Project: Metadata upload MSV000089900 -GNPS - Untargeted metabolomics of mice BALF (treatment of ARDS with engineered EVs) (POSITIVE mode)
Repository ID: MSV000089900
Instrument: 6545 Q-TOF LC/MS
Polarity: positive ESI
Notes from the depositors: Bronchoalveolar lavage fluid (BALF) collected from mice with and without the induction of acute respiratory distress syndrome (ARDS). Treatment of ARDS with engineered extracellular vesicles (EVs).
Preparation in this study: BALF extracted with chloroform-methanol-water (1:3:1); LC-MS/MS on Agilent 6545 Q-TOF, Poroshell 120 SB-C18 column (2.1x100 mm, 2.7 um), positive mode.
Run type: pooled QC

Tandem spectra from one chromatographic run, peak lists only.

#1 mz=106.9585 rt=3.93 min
93.0125: 3%, 90.9948: 5%, 89.0180: 26%, 88.9518: 33%, 79.0570: 5%, 78.9835: 5%, 77.0161: 13%, 75.0023: 98%, 74.9638: 2%, 74.9312: 100%, 67.0521: 4%, 60.9869: 6%, 59.0074: 41%, 58.9692: 8%

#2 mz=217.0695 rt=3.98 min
217.0705: 100%, 208.8679: 5%, 199.0486: 5%, 198.9796: 5%, 198.9406: 12%, 198.8425: 4%, 185.0294: 4%, 185.0025: 4%, 180.9751: 3%, 175.9039: 7%, 172.9888: 3%, 138.9360: 4%, 80.9463: 3%, 74.9321: 5%

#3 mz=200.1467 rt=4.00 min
200.1474: 75%, 182.9710: 19%, 182.8985: 9%, 182.1346: 78%, 168.9609: 27%, 158.0451: 12%, 153.0117: 11%, 142.1064: 48%, 136.9315: 100%, 122.9504: 31%, 118.9183: 37%, 98.0981: 15%, 84.9579: 29%, 80.9488: 15%

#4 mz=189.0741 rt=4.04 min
189.0748: 27%, 171.0618: 28%, 157.0149: 10%, 142.0574: 15%, 134.9391: 15%, 132.9333: 19%, 120.9531: 56%, 112.0498: 100%, 90.9042: 10%, 84.9596: 40%, 83.0112: 40%, 76.9278: 12%, 56.9655: 10%, 53.0012: 50%

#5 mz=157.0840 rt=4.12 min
157.0833: 76%, 130.8864: 38%, 124.9288: 24%, 120.9518: 23%, 112.9928: 30%, 110.9788: 24%, 102.9495: 32%, 100.9367: 74%, 97.0328: 9%, 97.0125: 95%, 93.0105: 5%, 92.9817: 88%, 84.9574: 32%, 74.9298: 100%

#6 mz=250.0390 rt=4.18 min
232.0863: 15%, 205.0390: 8%, 204.0336: 100%, 200.8058: 8%, 189.8897: 16%, 186.0257: 23%, 178.0533: 11%, 160.0434: 73%, 145.0153: 11%, 88.9519: 15%, 84.9529: 11%, 84.0112: 9%, 67.9803: 47%, 56.9627: 21%

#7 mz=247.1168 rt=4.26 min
247.1163: 50%, 228.9252: 13%, 223.8965: 25%, 215.0903: 100%, 210.9035: 17%, 201.1264: 14%, 196.9859: 30%, 190.8564: 19%, 170.9216: 16%, 167.9088: 24%, 163.8676: 13%, 136.9314: 57%, 122.9750: 16%, 117.0688: 22%

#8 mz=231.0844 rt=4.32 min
231.0846: 75%, 203.8820: 12%, 199.0545: 11%, 198.9263: 15%, 180.9703: 26%, 173.0819: 19%, 166.9591: 12%, 159.0858: 10%, 136.9222: 16%, 124.9876: 11%, 122.0595: 16%, 85.0277: 100%, 84.9585: 28%, 73.0270: 13%

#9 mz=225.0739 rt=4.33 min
225.0744: 45%, 209.0323: 23%, 207.1590: 16%, 192.9330: 100%, 178.9646: 65%, 174.9968: 15%, 174.9672: 30%, 161.9434: 32%, 157.0182: 14%, 156.9577: 32%, 148.9516: 17%, 84.9598: 54%, 69.0698: 54%, 68.9811: 28%

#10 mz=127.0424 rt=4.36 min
118.9185: 9%, 110.0235: 26%, 109.0260: 25%, 102.9493: 10%, 95.0094: 60%, 94.8994: 6%, 92.9927: 55%, 90.9801: 7%, 81.0465: 7%, 79.0141: 100%, 76.9980: 55%, 76.9283: 52%, 75.0029: 16%, 56.9643: 18%

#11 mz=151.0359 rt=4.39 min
151.0363: 100%, 141.8985: 4%, 136.9307: 2%, 134.1248: 1%, 133.0246: 12%, 133.0017: 1%, 132.9613: 6%, 132.8899: 24%, 123.0013: 5%, 118.9903: 12%, 117.9884: 5%, 116.9847: 6%, 116.9534: 1%, 66.8841: 1%

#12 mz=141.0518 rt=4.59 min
135.9434: 18%, 122.9149: 78%, 112.9547: 56%, 109.0240: 48%, 108.9756: 32%, 107.0064: 19%, 95.0597: 25%, 94.9812: 28%, 94.9607: 21%, 86.9921: 28%, 84.9582: 41%, 76.9280: 100%, 64.9693: 40%, 56.9657: 21%

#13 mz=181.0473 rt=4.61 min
162.9431: 4%, 145.0257: 3%, 136.9130: 3%, 134.9429: 43%, 133.0058: 3%, 126.9316: 13%, 121.0058: 7%, 116.9738: 5%, 116.9308: 4%, 93.0087: 5%, 84.9603: 100%, 76.9284: 3%, 73.0436: 12%, 58.9604: 5%

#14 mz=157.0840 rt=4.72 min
157.0847: 37%, 148.9567: 30%, 124.9303: 15%, 121.0065: 48%, 116.9305: 24%, 106.9884: 20%, 105.9211: 37%, 92.9773: 22%, 92.9482: 32%, 92.8993: 89%, 84.9578: 18%, 83.0832: 38%, 82.9885: 21%, 74.9308: 100%

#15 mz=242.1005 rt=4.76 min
242.0983: 100%, 224.1070: 6%, 224.0917: 5%, 223.8818: 9%, 210.9068: 10%, 206.9837: 6%, 205.9809: 5%, 184.0825: 9%, 172.9321: 12%, 153.0524: 10%, 145.9055: 9%, 112.0377: 7%, 84.9600: 7%, 70.9806: 8%

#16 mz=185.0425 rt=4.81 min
166.9944: 37%, 166.9601: 26%, 162.8961: 17%, 152.9793: 80%, 138.9309: 20%, 136.9835: 100%, 132.9590: 16%, 123.0207: 26%, 122.9710: 81%, 120.9532: 45%, 106.9746: 39%, 88.9547: 17%, 84.9607: 23%, 74.9302: 46%

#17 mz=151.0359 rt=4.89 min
151.0363: 100%, 134.9659: 6%, 133.0908: 2%, 133.0605: 1%, 133.0277: 19%, 132.9598: 15%, 132.8891: 7%, 122.9474: 1%, 118.9885: 7%, 118.9749: 3%, 117.9904: 4%, 116.9132: 4%, 94.9441: 3%, 94.8986: 4%

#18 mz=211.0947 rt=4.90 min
211.0948: 98%, 180.0406: 26%, 174.8789: 21%, 162.9804: 26%, 151.9234: 23%, 150.0018: 48%, 146.9569: 29%, 133.0750: 24%, 132.9032: 29%, 124.9757: 31%, 98.9823: 35%, 96.0463: 23%, 84.9613: 51%, 80.9475: 100%

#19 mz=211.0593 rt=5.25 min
211.0576: 92%, 192.9903: 98%, 190.9442: 88%, 178.9605: 60%, 174.8806: 59%, 173.0455: 65%, 164.9619: 60%, 152.9770: 55%, 146.9609: 100%, 136.9066: 46%, 134.9606: 69%, 121.0364: 55%, 112.9887: 81%, 84.9596: 62%

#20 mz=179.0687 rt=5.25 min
169.8978: 41%, 161.0213: 71%, 150.8975: 43%, 146.9985: 41%, 131.0192: 88%, 131.0090: 88%, 116.9934: 32%, 114.9894: 43%, 109.0256: 50%, 103.0120: 40%, 100.9349: 38%, 84.9596: 100%, 81.0693: 54%, 66.0456: 31%

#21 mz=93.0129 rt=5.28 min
93.0123: 100%, 84.9595: 9%, 75.0217: 1%, 75.0015: 20%, 74.9307: 4%, 62.9873: 4%, 60.9850: 6%, 60.9502: 9%

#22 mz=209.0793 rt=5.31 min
209.0802: 100%, 176.8876: 3%, 174.1123: 62%, 173.0448: 7%, 163.9321: 20%, 132.9736: 11%, 130.9700: 26%, 113.0226: 5%, 112.9868: 30%, 83.0460: 51%

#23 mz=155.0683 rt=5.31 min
136.9291: 28%, 123.0007: 20%, 118.9203: 31%, 116.9347: 17%, 97.0630: 15%, 95.0094: 100%, 93.9946: 11%, 92.9948: 17%, 90.9802: 16%, 90.9036: 63%, 84.9600: 17%, 76.9956: 14%, 64.9973: 10%, 60.9842: 11%

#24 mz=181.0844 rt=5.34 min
181.0837: 100%, 162.9920: 5%, 162.9361: 7%, 152.9027: 1%, 149.0030: 12%, 148.9541: 2%, 148.9379: 2%, 134.9570: 2%, 134.9413: 2%, 130.9666: 2%, 123.0424: 7%, 116.9873: 5%, 84.9606: 1%

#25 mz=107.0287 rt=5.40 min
107.0265: 3%, 89.0171: 9%, 88.9517: 7%, 79.0557: 5%, 78.9540: 4%, 77.0157: 15%, 75.0024: 73%, 74.9313: 100%, 70.9771: 2%, 60.9833: 5%, 60.9735: 7%, 60.9488: 3%, 59.0058: 10%, 58.9710: 8%

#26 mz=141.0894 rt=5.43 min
122.9914: 17%, 122.9499: 63%, 122.9129: 7%, 95.0599: 36%, 90.9782: 46%, 84.9617: 4%, 83.0628: 3%, 83.0461: 19%, 80.9462: 7%, 80.0173: 4%, 79.0142: 31%, 76.9967: 18%, 76.9282: 100%, 60.9593: 4%

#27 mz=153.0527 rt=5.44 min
136.9320: 11%, 122.9708: 40%, 121.0055: 16%, 120.9533: 70%, 106.9546: 18%, 105.0109: 19%, 104.9574: 68%, 92.9513: 20%, 90.9718: 34%, 88.9524: 88%, 84.9977: 6%, 84.9622: 100%, 79.0158: 27%, 70.0377: 32%

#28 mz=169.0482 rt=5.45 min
169.0454: 14%, 153.0548: 7%, 151.0113: 7%, 150.9046: 14%, 136.9314: 100%, 122.9510: 11%, 119.0090: 48%, 118.9218: 63%, 108.9769: 9%, 108.9135: 8%, 103.0142: 8%, 94.9607: 12%, 84.9566: 16%, 74.9288: 21%

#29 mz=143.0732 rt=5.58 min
143.0732: 100%, 126.9523: 9%, 125.9877: 24%, 125.0598: 13%, 125.0037: 17%, 120.9995: 29%, 118.9849: 8%, 110.9481: 9%, 106.9590: 9%, 85.9422: 5%, 84.9591: 9%, 76.9518: 8%, 74.9312: 11%, 71.0470: 15%

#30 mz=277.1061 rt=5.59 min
259.1147: 46%, 244.9391: 14%, 233.0698: 49%, 226.9061: 21%, 212.9460: 12%, 199.0177: 15%, 197.0136: 29%, 189.0427: 100%, 171.0330: 23%, 153.0228: 14%, 145.0174: 62%, 85.0269: 15%, 84.9608: 19%, 79.9510: 10%

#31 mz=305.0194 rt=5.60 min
287.1284: 92%, 268.9037: 7%, 261.1332: 12%, 258.8773: 6%, 215.0222: 16%, 199.0387: 11%, 198.9924: 31%, 197.0127: 100%, 169.0192: 36%, 155.0040: 7%, 153.0233: 6%, 150.9704: 38%, 124.9909: 17%, 84.9959: 19%

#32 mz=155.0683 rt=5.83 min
136.9309: 42%, 124.9641: 44%, 122.9302: 16%, 118.9199: 25%, 109.0638: 29%, 106.9972: 17%, 106.9518: 16%, 95.0090: 100%, 92.9938: 32%, 90.9040: 69%, 78.9858: 19%, 76.9985: 25%, 62.9857: 22%, 58.9538: 20%

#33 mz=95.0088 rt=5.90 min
95.0092: 100%, 81.0776: 1%, 76.9971: 14%

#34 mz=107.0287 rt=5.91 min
107.0311: 26%, 89.0204: 24%, 88.9510: 5%, 84.9560: 4%, 77.0375: 20%, 77.0164: 16%, 75.0021: 88%, 74.9304: 50%, 60.9875: 5%, 59.0069: 100%

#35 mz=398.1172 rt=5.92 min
352.1126: 100%, 338.1429: 11%, 334.1012: 9%, 307.0532: 22%, 293.0664: 7%, 293.0363: 19%, 278.0726: 11%, 236.0248: 11%, 222.0112: 40%, 214.1118: 8%, 204.0008: 12%, 199.1468: 9%, 198.1490: 9%, 176.9526: 16%

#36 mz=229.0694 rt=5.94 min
229.0685: 100%, 211.8860: 20%, 196.8557: 24%, 183.0000: 20%, 176.8925: 29%, 167.0345: 20%, 165.9168: 18%, 164.9009: 40%, 151.0731: 24%, 135.0132: 22%, 86.0955: 25%, 84.9600: 34%, 84.0825: 16%, 57.0715: 47%

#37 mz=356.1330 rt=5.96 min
356.1288: 17%, 338.1251: 100%, 320.8480: 7%, 297.9329: 8%, 288.8266: 12%, 282.0619: 99%, 267.9263: 11%, 264.0555: 16%, 259.8504: 12%, 251.8447: 12%, 226.0318: 9%, 195.0671: 13%, 84.0812: 11%, 80.9470: 8%

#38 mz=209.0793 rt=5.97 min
209.0760: 100%, 191.0690: 11%, 172.9377: 20%, 164.9461: 20%, 163.1225: 13%, 158.9493: 13%, 150.0571: 12%, 137.9101: 26%, 121.0633: 9%, 112.0087: 23%, 87.9468: 29%, 84.9575: 11%, 84.0791: 16%, 74.9296: 29%

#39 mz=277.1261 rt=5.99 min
277.1292: 50%, 230.8235: 31%, 212.9220: 22%, 212.9034: 20%, 209.9342: 23%, 209.0765: 24%, 206.9399: 33%, 194.8859: 19%, 171.0629: 100%, 155.0681: 38%, 143.0347: 22%, 124.9934: 27%, 98.0343: 40%, 68.0208: 20%

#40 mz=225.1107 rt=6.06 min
225.1108: 100%, 194.1651: 6%, 188.9747: 8%, 178.9117: 19%, 174.8376: 3%, 160.9398: 28%, 148.9532: 5%, 131.9484: 12%, 128.9709: 8%, 123.0817: 5%, 111.0070: 10%, 84.9597: 50%, 84.0794: 18%, 56.9633: 12%

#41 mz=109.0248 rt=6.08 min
109.0251: 100%, 107.0271: 5%, 107.0084: 4%, 101.0085: 2%, 92.9802: 6%, 90.9821: 6%, 87.0474: 2%, 84.9590: 5%, 80.9383: 6%, 79.0146: 15%, 77.0127: 5%, 76.9985: 4%, 76.9277: 47%, 68.0079: 14%

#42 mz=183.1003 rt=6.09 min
183.0990: 70%, 165.0139: 50%, 164.9774: 31%, 150.9265: 56%, 138.9110: 30%, 136.9314: 90%, 133.0266: 73%, 132.9017: 73%, 118.9332: 55%, 118.9201: 100%, 103.0105: 30%, 84.9599: 55%, 68.9812: 32%, 58.0625: 59%

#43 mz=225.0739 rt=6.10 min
206.9552: 55%, 193.0826: 37%, 192.9371: 62%, 188.9306: 11%, 179.0754: 15%, 174.8927: 29%, 166.9875: 11%, 161.1559: 14%, 160.9134: 23%, 134.0988: 24%, 124.9865: 11%, 114.0895: 26%, 111.0068: 28%, 84.9594: 100%

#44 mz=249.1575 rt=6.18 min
212.9446: 4%, 198.9844: 3%, 186.9454: 2%, 184.9837: 3%, 178.9195: 8%, 154.8658: 3%, 136.8973: 2%, 136.0737: 100%, 130.9545: 10%, 124.9876: 11%

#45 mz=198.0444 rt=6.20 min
198.0451: 55%, 180.1425: 7%, 180.0638: 5%, 162.0129: 4%, 153.1233: 13%, 152.0396: 96%, 150.9591: 6%, 147.9621: 25%, 135.0220: 6%, 124.0486: 7%, 107.9147: 7%, 84.9595: 100%, 71.0474: 9%, 58.0654: 18%

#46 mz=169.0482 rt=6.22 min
151.0208: 17%, 138.9759: 13%, 137.0058: 4%, 136.9316: 100%, 133.0258: 18%, 121.0058: 6%, 119.0104: 52%, 118.9208: 46%, 103.0131: 12%, 99.0474: 12%

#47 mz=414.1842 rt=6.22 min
381.9875: 4%, 378.8640: 3%, 360.8882: 4%, 344.8372: 4%, 313.3629: 4%, 302.8770: 3%, 301.1517: 7%, 301.1015: 100%, 289.1008: 4%, 279.0264: 3%, 265.1273: 12%, 188.0160: 29%, 175.0729: 4%, 136.0736: 7%

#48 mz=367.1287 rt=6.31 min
322.1260: 3%, 321.1234: 100%, 277.0967: 29%, 233.0698: 11%, 215.0621: 2%, 189.0426: 5%, 145.0150: 3%

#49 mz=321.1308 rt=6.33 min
304.1465: 12%, 303.1420: 75%, 289.1252: 19%, 284.8699: 10%, 277.0974: 93%, 259.0883: 23%, 254.1094: 15%, 233.0700: 100%, 224.9039: 10%, 215.0611: 33%, 214.9008: 27%, 189.0443: 68%, 145.0184: 38%, 100.9911: 18%

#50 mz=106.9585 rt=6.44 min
89.0178: 23%, 77.0169: 26%, 75.0036: 69%, 74.9313: 100%, 70.9869: 3%, 62.9810: 3%, 59.0079: 55%, 56.9611: 2%

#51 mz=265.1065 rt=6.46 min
265.1045: 100%, 246.9177: 34%, 231.9525: 48%, 226.8879: 45%, 214.9177: 45%, 204.8908: 28%, 200.7995: 31%, 197.8857: 89%, 194.9407: 39%, 177.0873: 71%, 161.9871: 75%, 158.9926: 36%, 105.0334: 36%, 98.9754: 62%

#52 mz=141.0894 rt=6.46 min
141.0877: 43%, 122.9909: 35%, 109.0236: 33%, 99.9847: 3%, 99.9516: 52%, 98.9758: 30%, 95.0065: 25%, 90.9797: 9%, 82.9446: 39%, 79.0101: 19%, 76.9965: 34%, 76.9449: 14%, 76.9274: 100%, 56.9652: 28%

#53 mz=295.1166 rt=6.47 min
295.1149: 100%, 244.9383: 9%, 226.9633: 18%, 217.0018: 11%, 207.9102: 9%, 207.0972: 15%, 196.9056: 10%, 193.0835: 7%, 187.8542: 17%, 149.0720: 7%, 136.0753: 51%, 132.1021: 13%, 111.0027: 9%, 86.0951: 9%

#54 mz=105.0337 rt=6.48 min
105.0342: 25%, 81.9624: 2%, 77.8805: 5%, 77.0400: 100%, 76.9271: 9%, 75.0005: 11%, 74.9336: 7%, 72.9350: 7%, 69.0124: 4%, 68.9823: 70%, 62.9922: 11%, 60.9865: 2%, 59.0290: 11%

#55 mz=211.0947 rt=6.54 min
192.9891: 13%, 192.9381: 60%, 178.9701: 33%, 176.9315: 40%, 175.0377: 14%, 174.9305: 23%, 174.8781: 43%, 166.9414: 21%, 147.0386: 17%, 146.9587: 22%, 130.9537: 33%, 104.9586: 19%, 84.9601: 100%, 80.9452: 16%

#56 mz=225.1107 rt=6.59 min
225.1091: 45%, 207.0928: 9%, 197.0027: 15%, 193.0090: 5%, 192.9382: 35%, 161.1084: 5%, 160.9368: 13%, 142.1020: 15%, 124.9920: 16%, 120.9029: 8%, 107.0516: 5%, 84.9599: 100%, 81.9980: 12%, 61.0084: 12%

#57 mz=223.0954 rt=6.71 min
223.0974: 42%, 204.8878: 44%, 190.9435: 21%, 172.9455: 70%, 172.9336: 100%, 164.0569: 65%, 143.9791: 30%, 129.0209: 23%, 128.9829: 31%, 128.9423: 28%, 120.0786: 35%, 84.9601: 85%, 74.9314: 40%, 73.0273: 21%

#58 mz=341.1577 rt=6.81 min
341.1576: 100%, 323.8784: 4%, 323.6857: 6%, 322.9660: 3%, 322.9023: 4%, 322.8825: 3%, 322.8572: 3%, 318.8677: 5%, 315.8943: 10%, 308.9315: 9%, 308.8719: 6%, 307.9725: 7%, 281.1466: 3%, 86.0967: 4%

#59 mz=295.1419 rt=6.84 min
276.9089: 9%, 276.8911: 9%, 250.8668: 9%, 231.9053: 8%, 230.9541: 9%, 229.9701: 12%, 220.8871: 9%, 208.8846: 11%, 207.1002: 11%, 162.0410: 100%, 120.0796: 10%, 111.0039: 9%, 84.9596: 12%, 74.9281: 8%

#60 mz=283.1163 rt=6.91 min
240.8920: 47%, 237.0687: 21%, 233.1624: 21%, 232.9501: 74%, 221.8851: 21%, 218.9729: 19%, 212.9362: 31%, 209.0758: 100%, 205.0159: 21%, 202.9015: 35%, 160.9933: 44%, 126.0482: 56%, 89.0600: 33%, 61.0386: 33%

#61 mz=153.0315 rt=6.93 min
135.0211: 17%, 129.0396: 18%, 122.9704: 45%, 121.0068: 69%, 120.9518: 26%, 105.0103: 73%, 104.9577: 56%, 103.0093: 22%, 102.9432: 20%, 95.0106: 18%, 88.9534: 100%, 84.9600: 25%, 75.0007: 22%, 72.9858: 14%

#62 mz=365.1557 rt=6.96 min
365.1556: 100%, 347.1686: 20%, 333.1573: 16%, 321.1212: 10%, 317.1260: 3%, 303.1081: 6%, 301.1211: 4%, 301.0480: 9%, 277.0958: 10%, 259.0866: 4%, 233.0669: 19%, 215.0558: 3%, 203.0542: 3%, 189.0459: 19%

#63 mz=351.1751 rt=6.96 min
334.1558: 5%, 333.1535: 100%, 287.1451: 3%, 274.1347: 2%, 262.8992: 2%, 248.8986: 3%, 185.0779: 3%, 183.0993: 3%, 172.0718: 3%, 156.0751: 4%, 141.0532: 4%, 111.0440: 3%

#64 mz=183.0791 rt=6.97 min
183.0791: 100%, 161.0644: 74%, 160.0548: 9%, 152.0602: 8%, 145.0158: 22%, 139.0516: 24%, 136.9297: 18%, 118.9220: 13%, 117.9181: 7%, 117.0373: 26%, 116.9831: 8%, 100.9904: 27%, 98.9773: 9%, 95.0247: 32%

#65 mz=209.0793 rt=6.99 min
209.0805: 82%, 191.0712: 15%, 191.0449: 13%, 190.9693: 13%, 190.9098: 11%, 180.8993: 19%, 176.9621: 14%, 174.8785: 29%, 165.0912: 27%, 164.9709: 18%, 164.9410: 18%, 158.9769: 10%, 121.1043: 11%, 84.9598: 100%

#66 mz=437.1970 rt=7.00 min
437.1993: 100%, 420.2052: 3%, 419.1885: 11%, 402.0821: 3%, 393.1912: 6%, 391.1483: 8%, 379.1277: 5%, 376.1849: 5%, 375.4234: 4%, 375.1811: 30%, 321.1242: 4%, 308.8230: 5%, 246.8485: 3%, 115.0383: 6%

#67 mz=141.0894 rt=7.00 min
132.9636: 23%, 122.9942: 7%, 109.0242: 31%, 98.0104: 3%, 97.9712: 43%, 94.9580: 4%, 90.8990: 11%, 79.0129: 34%, 76.9966: 13%, 76.9602: 3%, 76.9279: 100%, 65.0612: 3%, 65.0386: 36%, 63.9416: 10%

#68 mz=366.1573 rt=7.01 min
366.1585: 100%, 349.8639: 21%, 348.1736: 22%, 326.8155: 20%, 306.1292: 16%, 304.1177: 16%, 271.9206: 19%, 234.0719: 27%, 222.1252: 18%, 211.9247: 31%, 185.0782: 19%, 164.0269: 15%, 126.0265: 33%, 70.0665: 16%

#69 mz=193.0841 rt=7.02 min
187.9401: 10%, 174.9760: 5%, 150.1252: 16%, 146.9310: 11%, 145.9016: 19%, 133.0236: 10%, 131.0084: 13%, 128.9534: 9%, 121.0529: 7%, 105.0708: 7%, 96.9348: 10%, 86.9534: 25%, 84.9603: 100%, 70.9785: 17%

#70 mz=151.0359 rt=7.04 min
151.0381: 9%, 133.0272: 38%, 122.9477: 9%, 120.9898: 9%, 119.0083: 19%, 103.0148: 100%, 100.9346: 8%, 94.9015: 10%, 88.9974: 32%, 86.9624: 18%, 83.0084: 10%, 74.9295: 12%, 73.0032: 10%, 56.9637: 12%

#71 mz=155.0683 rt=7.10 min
136.9312: 16%, 134.9417: 8%, 124.9652: 19%, 123.0051: 27%, 122.9286: 9%, 104.9583: 8%, 102.9972: 9%, 95.0087: 100%, 92.9931: 38%, 90.9761: 10%, 90.9038: 24%, 84.9599: 27%, 76.9980: 22%, 76.9275: 11%

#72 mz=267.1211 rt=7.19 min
267.1221: 100%, 248.9147: 7%, 234.9468: 8%, 230.9645: 12%, 220.8804: 10%, 216.9447: 13%, 209.0796: 51%, 202.8058: 9%, 193.1344: 8%, 191.0590: 7%, 179.1046: 6%, 178.1060: 7%, 133.1032: 7%, 100.9708: 7%

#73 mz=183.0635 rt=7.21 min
183.0652: 17%, 164.9341: 16%, 149.0372: 14%, 139.9258: 18%, 137.0544: 16%, 136.9331: 100%, 133.0240: 16%, 123.0798: 19%, 118.9223: 20%, 108.9624: 16%, 105.0032: 16%, 94.9974: 16%, 84.9599: 27%, 56.9656: 14%

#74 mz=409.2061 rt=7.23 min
409.2060: 100%, 391.1870: 15%, 377.1791: 41%, 364.1192: 5%, 363.1326: 13%, 345.1513: 16%, 344.8946: 5%, 334.3613: 7%, 277.0981: 39%, 272.1814: 5%, 233.0727: 7%, 189.0408: 10%, 96.9885: 4%, 95.0488: 5%

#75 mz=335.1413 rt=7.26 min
317.1222: 100%, 299.8987: 3%, 288.9967: 2%, 285.0352: 2%, 284.9346: 3%, 266.9225: 3%, 231.0430: 3%, 228.8667: 3%, 199.0587: 2%, 190.9626: 4%, 189.0731: 11%, 188.0689: 4%, 170.9939: 3%, 107.0122: 3%

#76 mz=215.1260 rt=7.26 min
215.1255: 100%, 197.8831: 11%, 197.0444: 16%, 183.0549: 9%, 182.9608: 9%, 178.9852: 10%, 165.0410: 33%, 156.9613: 14%, 150.9132: 11%, 140.9162: 29%, 136.9318: 40%, 132.9021: 18%, 96.9247: 12%, 84.9591: 16%

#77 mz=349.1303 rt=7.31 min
331.1389: 100%, 321.1264: 37%, 317.1584: 50%, 314.8353: 35%, 286.9182: 61%, 283.9268: 69%, 275.1049: 43%, 266.8537: 28%, 252.9141: 40%, 229.0671: 31%, 179.8703: 26%, 169.0127: 37%, 152.0461: 28%, 124.9931: 41%

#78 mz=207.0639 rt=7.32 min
178.9627: 26%, 174.9748: 35%, 169.0184: 28%, 163.0711: 44%, 156.9704: 15%, 147.9268: 13%, 125.0059: 2%, 124.9659: 63%, 115.0036: 8%, 112.9641: 8%, 84.9593: 100%, 68.9813: 18%

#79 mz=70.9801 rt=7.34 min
71.0906: 1%, 71.0492: 100%, 70.9808: 12%, 70.9427: 1%

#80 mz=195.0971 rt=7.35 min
177.0272: 7%, 176.9573: 7%, 163.9393: 12%, 150.0910: 9%, 148.9582: 22%, 147.0193: 6%, 144.9367: 12%, 144.9025: 8%, 138.0702: 9%, 130.9447: 7%, 122.9713: 10%, 84.9600: 100%, 58.9613: 12%, 56.9655: 7%

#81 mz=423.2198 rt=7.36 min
423.2205: 100%, 391.1963: 50%, 377.1757: 5%, 364.1782: 2%, 347.1702: 13%, 291.1038: 2%, 287.1445: 3%, 277.0943: 3%, 267.1475: 2%, 239.0892: 3%, 231.0770: 3%, 228.0652: 3%, 196.0665: 3%, 123.0546: 3%

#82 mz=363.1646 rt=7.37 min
363.1634: 67%, 345.1697: 5%, 332.1413: 4%, 331.1363: 100%, 327.8522: 4%, 312.8897: 3%, 301.8589: 3%, 294.8420: 3%, 266.9215: 5%, 240.0572: 5%, 233.0734: 4%, 171.0630: 3%, 126.9480: 3%, 70.0655: 4%

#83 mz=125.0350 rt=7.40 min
107.9596: 2%, 107.0294: 100%, 106.9587: 23%, 97.0054: 19%, 93.0126: 18%, 92.9763: 28%, 92.9487: 9%, 92.8994: 5%, 75.0023: 22%, 74.9299: 21%, 68.9819: 45%, 67.9860: 4%, 60.9509: 11%

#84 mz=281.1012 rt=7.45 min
281.1005: 100%, 263.0861: 21%, 230.9559: 61%, 223.0922: 27%, 223.0591: 23%, 216.9403: 36%, 212.9482: 31%, 203.9035: 33%, 198.9311: 26%, 181.0826: 20%, 166.9966: 29%, 160.9907: 19%, 153.0512: 21%, 84.9590: 33%

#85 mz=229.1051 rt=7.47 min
229.1055: 68%, 210.9994: 48%, 197.0797: 86%, 196.9297: 100%, 192.9896: 64%, 182.9784: 41%, 179.9135: 45%, 178.9299: 50%, 166.9148: 56%, 154.9362: 90%, 148.9640: 48%, 88.9777: 39%, 84.9583: 44%, 68.9796: 79%

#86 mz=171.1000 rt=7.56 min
153.0306: 15%, 152.9818: 81%, 140.9686: 16%, 139.0179: 42%, 138.9634: 30%, 122.9708: 100%, 121.0046: 90%, 116.9335: 48%, 105.0121: 26%, 100.9930: 18%, 97.0140: 21%, 90.9945: 43%, 84.9593: 40%, 74.9313: 68%

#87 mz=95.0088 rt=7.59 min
95.0082: 100%, 92.9926: 11%, 80.9971: 9%, 78.9680: 6%, 76.9965: 8%, 76.9632: 1%, 75.0009: 2%, 64.9965: 2%, 62.9836: 4%

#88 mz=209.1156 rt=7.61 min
190.9722: 18%, 190.9482: 14%, 188.9287: 35%, 172.9319: 52%, 163.0322: 27%, 162.9350: 21%, 157.9093: 64%, 151.0750: 13%, 132.9780: 23%, 128.9651: 12%, 118.9622: 27%, 116.9821: 19%, 84.9584: 100%, 81.9594: 29%

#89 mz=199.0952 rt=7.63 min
199.0936: 100%, 185.0068: 3%, 182.8153: 1%, 181.0672: 6%, 180.9742: 3%, 180.9465: 8%, 173.9379: 7%, 167.1845: 1%, 166.9571: 18%, 150.9104: 4%, 136.9514: 6%, 134.9364: 1%, 84.9597: 6%, 73.0661: 6%

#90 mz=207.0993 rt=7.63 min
207.0999: 77%, 179.1405: 41%, 174.9673: 34%, 166.0986: 54%, 142.9475: 34%, 128.9854: 84%, 128.9241: 100%, 127.9654: 56%, 126.9601: 30%, 100.9915: 53%, 93.0019: 45%, 85.9648: 33%, 84.9590: 38%, 74.9287: 36%

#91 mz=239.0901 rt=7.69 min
220.9048: 38%, 188.9098: 44%, 188.8850: 36%, 181.9508: 100%, 177.9055: 43%, 164.9749: 37%, 162.8911: 40%, 160.9374: 94%, 152.9432: 40%, 143.0405: 97%, 136.9274: 54%, 116.9316: 40%, 99.0425: 52%, 84.9596: 47%
